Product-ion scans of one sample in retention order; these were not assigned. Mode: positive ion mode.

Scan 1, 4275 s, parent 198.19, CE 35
#Mass,rel_int
68.82,51
71.95,19
80.88,46
82.94,82
92.94,33
94.93,26
96.85,100
99.89,27
106.93,54
110.95,38
113.94,30
120.96,57
127.96,22
179.99,30

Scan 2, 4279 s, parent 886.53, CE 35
#Mass,rel_int
302.17,17
355.28,2
489.38,2
632.37,4
788.33,8
792.47,2
805.98,3
806.68,2
810.57,9
824.27,3
854.65,4
860.97,4
868.31,100
872.60,4

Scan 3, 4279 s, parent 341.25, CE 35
#Mass,rel_int
282.34,3
307.14,3
325.31,100

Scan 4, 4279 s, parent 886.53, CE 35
#Mass,rel_int
251.37,3
302.05,13
404.03,4
605.68,4
725.44,3
732.27,27
807.55,12
817.48,2
824.01,6
825.14,3
825.89,4
854.38,3
868.28,41
869.39,100

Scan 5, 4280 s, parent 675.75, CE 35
#Mass,rel_int
284.27,21
453.96,37
457.11,19
495.39,21
501.39,18
542.44,26
555.48,54
572.92,16
588.24,16
595.36,24
601.34,27
632.90,35
657.31,100
658.31,26

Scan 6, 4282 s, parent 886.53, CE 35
#Mass,rel_int
270.07,4
302.23,9
556.05,2
632.71,2
741.42,3
788.41,5
792.36,2
806.24,5
810.48,6
824.10,4
854.67,4
867.21,3
868.50,100
876.83,3

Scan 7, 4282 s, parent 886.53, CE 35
#Mass,rel_int
298.07,3
302.17,11
379.36,4
542.45,3
633.57,8
646.52,6
695.31,3
732.13,51
824.47,9
825.58,4
854.58,9
866.43,3
868.31,31
869.46,100

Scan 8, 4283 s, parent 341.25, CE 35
#Mass,rel_int
282.34,5
307.26,5
325.27,100
326.30,2

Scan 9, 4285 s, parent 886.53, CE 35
#Mass,rel_int
302.27,3
567.03,2
576.51,4
695.11,2
792.38,3
806.20,4
810.64,3
822.56,2
823.32,3
824.42,11
836.32,3
854.57,3
868.37,100
869.46,3

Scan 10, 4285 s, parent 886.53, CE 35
#Mass,rel_int
301.98,10
302.67,5
305.10,15
460.07,3
523.18,5
597.16,4
732.20,38
775.70,7
806.54,3
811.54,10
825.35,8
855.45,7
868.36,25
869.39,100

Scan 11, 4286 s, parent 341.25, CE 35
#Mass,rel_int
282.28,5
307.20,4
325.22,100

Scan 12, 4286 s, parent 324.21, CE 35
#Mass,rel_int
212.05,3
268.12,100

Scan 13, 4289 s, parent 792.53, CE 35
#Mass,rel_int
278.19,3
296.06,3
335.35,3
352.41,3
599.46,7
612.55,6
630.52,100
774.01,3
774.64,10

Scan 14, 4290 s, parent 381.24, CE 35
#Mass,rel_int
195.01,2
279.09,5
291.02,3
308.21,6
308.97,2
323.30,7
335.07,4
363.23,100
364.22,9
366.56,2

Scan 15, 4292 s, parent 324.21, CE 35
#Mass,rel_int
211.99,3
268.12,100

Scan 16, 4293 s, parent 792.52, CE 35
#Mass,rel_int
278.38,3
296.31,3
335.29,6
352.47,2
599.63,7
612.56,8
630.51,100
756.40,3
774.55,11

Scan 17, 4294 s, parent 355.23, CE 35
#Mass,rel_int
225.12,3
243.19,3
261.24,3
267.12,5
295.08,2
309.29,2
313.81,27
319.31,5
327.26,3
332.12,3
337.24,100

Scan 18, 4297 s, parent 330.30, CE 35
#Mass,rel_int
144.66,3
186.95,2
199.94,3
231.11,3
240.13,2
256.05,2
268.15,5
284.27,5
289.00,4
294.22,26
299.15,3
312.18,100
313.03,8
320.54,5

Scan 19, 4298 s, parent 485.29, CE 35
#Mass,rel_int
251.05,24
291.91,31
327.39,34
353.38,52
359.18,38
381.44,27
395.38,37
411.44,34
423.17,30
425.19,33
427.16,34
441.27,28
444.00,48
467.22,100

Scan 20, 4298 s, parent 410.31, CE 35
#Mass,rel_int
290.30,100
291.39,15
392.28,11
393.42,3

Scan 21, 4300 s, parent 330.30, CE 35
#Mass,rel_int
256.29,3
294.25,28
311.54,8
312.22,100
316.00,3

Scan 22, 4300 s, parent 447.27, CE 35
#Mass,rel_int
158.99,12
174.91,13
189.10,26
227.18,12
229.14,26
254.98,15
257.15,48
265.22,13
267.17,29
285.27,100
299.24,16
303.22,23
372.70,12
429.38,59

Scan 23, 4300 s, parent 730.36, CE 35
#Mass,rel_int
231.26,23
257.19,32
303.34,19
311.41,25
447.25,100
510.32,18
568.38,21
644.21,19
659.45,30
672.08,21
674.03,24
677.42,19
695.17,61
706.81,31

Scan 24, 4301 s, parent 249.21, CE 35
#Mass,rel_int
100.85,16
114.86,30
116.93,25
132.97,3
159.10,4
172.94,100
174.89,17
191.06,2
193.22,3
206.92,3
208.12,3
213.15,4
221.09,5
231.08,21

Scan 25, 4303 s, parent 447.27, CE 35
#Mass,rel_int
173.06,14
187.14,21
189.05,16
215.04,16
229.23,30
257.19,79
265.18,33
267.27,55
285.16,100
303.28,48
365.24,17
369.18,17
411.31,38
429.18,88

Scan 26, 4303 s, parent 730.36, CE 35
#Mass,rel_int
228.90,9
257.01,24
267.24,6
353.35,6
367.09,5
411.45,5
447.22,100
568.30,8
633.22,6
677.21,10
689.61,5
694.96,52
711.44,6
712.60,17

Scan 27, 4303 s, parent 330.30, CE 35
#Mass,rel_int
141.07,3
202.94,2
253.03,8
254.83,3
271.13,2
295.29,38
312.62,10
313.31,100

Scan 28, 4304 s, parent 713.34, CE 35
#Mass,rel_int
266.22,18
348.32,27
385.91,19
391.41,18
431.26,47
447.49,28
525.28,22
533.24,100
567.39,20
615.42,18
668.60,22
693.74,28
694.80,78
695.47,52

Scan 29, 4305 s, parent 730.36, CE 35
#Mass,rel_int
229.12,25
257.27,35
285.29,19
447.16,100
568.11,26
623.76,23
626.07,20
659.21,33
676.72,21
677.34,21
695.19,62
712.04,21
712.72,27
721.85,12

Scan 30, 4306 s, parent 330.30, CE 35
#Mass,rel_int
255.01,3
257.15,3
283.25,3
289.12,3
295.32,26
301.36,4
313.18,100

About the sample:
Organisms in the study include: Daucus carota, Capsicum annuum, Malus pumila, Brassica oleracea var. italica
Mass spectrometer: LTQ-FT (Thermo Fisher Scientific)
Sample: organism: Capsicum annuum; isolate: KDRI2022_SE62_KP008; tissue: fruit
Project: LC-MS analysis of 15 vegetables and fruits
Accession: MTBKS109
